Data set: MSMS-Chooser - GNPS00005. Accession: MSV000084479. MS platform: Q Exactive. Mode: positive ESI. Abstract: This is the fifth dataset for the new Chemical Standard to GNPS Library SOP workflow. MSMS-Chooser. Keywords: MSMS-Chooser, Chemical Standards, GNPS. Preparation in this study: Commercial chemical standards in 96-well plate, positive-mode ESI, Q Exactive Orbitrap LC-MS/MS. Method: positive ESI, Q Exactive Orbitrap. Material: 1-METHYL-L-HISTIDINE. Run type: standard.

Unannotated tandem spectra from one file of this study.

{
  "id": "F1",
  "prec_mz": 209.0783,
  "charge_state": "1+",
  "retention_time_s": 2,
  "mz": [57.071, 71.050, 84.960, 86.097, 109.958, 113.060, 135.081, 148.838, 149.060, 152.179, 153.091, 154.045, 163.112, 191.068, 193.123, 209.079],
  "int": [3, 2, 5, 3, 2, 3, 3, 3, 4, 3, 7, 2, 3, 5, 6, 100]
}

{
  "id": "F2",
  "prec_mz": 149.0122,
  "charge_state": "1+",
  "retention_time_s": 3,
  "mz": [65.039, 84.960, 93.071, 102.971, 105.964, 120.981, 121.029, 121.102],
  "int": [5, 100, 4, 14, 17, 4, 29, 5]
}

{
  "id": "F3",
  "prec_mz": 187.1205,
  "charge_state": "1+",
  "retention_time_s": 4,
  "mz": [56.966, 70.066, 84.960, 102.971, 115.905, 135.901, 140.976, 156.991, 160.986, 173.022, 175.002, 176.981, 187.121],
  "int": [17, 7, 64, 13, 6, 7, 7, 7, 19, 6, 100, 24, 72]
}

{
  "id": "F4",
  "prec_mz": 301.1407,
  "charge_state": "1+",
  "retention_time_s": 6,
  "mz": [52.979, 56.991, 60.991, 84.960, 102.092, 122.938, 125.136, 128.932, 201.894, 211.179, 252.149, 275.974, 281.711, 293.754, 301.141],
  "int": [5, 6, 5, 10, 7, 7, 6, 7, 7, 7, 7, 7, 7, 7, 100]
}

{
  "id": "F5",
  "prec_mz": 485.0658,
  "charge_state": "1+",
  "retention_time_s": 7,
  "mz": [64.978, 71.915, 102.092, 104.046, 110.076, 113.890, 135.145, 145.044, 201.989, 214.057, 247.994, 250.010, 266.005, 287.176, 291.167, 417.079, 459.156],
  "int": [4, 4, 5, 4, 4, 5, 4, 5, 7, 12, 5, 22, 13, 5, 5, 100, 5]
}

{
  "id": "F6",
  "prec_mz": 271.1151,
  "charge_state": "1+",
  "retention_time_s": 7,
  "mz": [74.055, 82.034, 84.960, 123.042, 127.924, 163.862, 173.061, 182.009, 186.222, 196.195, 197.071, 197.078, 210.940, 210.951, 227.920, 260.934, 271.116],
  "int": [17, 20, 36, 60, 20, 22, 18, 19, 37, 21, 23, 100, 20, 23, 27, 30, 100]
}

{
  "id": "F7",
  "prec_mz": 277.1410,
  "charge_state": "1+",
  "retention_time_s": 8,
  "mz": [72.977, 106.048, 130.104, 143.956, 144.946, 219.099, 231.249, 235.170, 262.929, 271.861, 272.319, 277.141],
  "int": [3, 3, 3, 3, 4, 5, 4, 7, 12, 4, 4, 100]
}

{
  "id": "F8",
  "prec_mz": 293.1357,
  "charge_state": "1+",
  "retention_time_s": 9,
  "mz": [54.084, 129.060, 235.094, 256.791, 256.834, 275.125, 293.136],
  "int": [4, 4, 9, 5, 4, 6, 100]
}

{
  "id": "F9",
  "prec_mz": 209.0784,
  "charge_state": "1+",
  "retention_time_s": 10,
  "mz": [57.071, 58.998, 64.013, 84.960, 86.097, 107.086, 121.102, 125.096, 126.128, 135.081, 146.996, 151.075, 155.933, 167.107, 191.068, 209.079],
  "int": [4, 2, 2, 4, 3, 4, 4, 2, 2, 3, 2, 3, 2, 3, 3, 100]
}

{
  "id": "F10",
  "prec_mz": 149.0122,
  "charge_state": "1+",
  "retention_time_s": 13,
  "mz": [84.960, 93.070, 102.971, 105.963, 107.086, 120.981, 121.029],
  "int": [100, 3, 14, 5, 4, 5, 17]
}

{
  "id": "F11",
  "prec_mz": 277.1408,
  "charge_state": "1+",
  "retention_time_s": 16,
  "mz": [84.960, 91.979, 102.877, 234.934, 262.929, 277.141],
  "int": [5, 4, 4, 5, 21, 100]
}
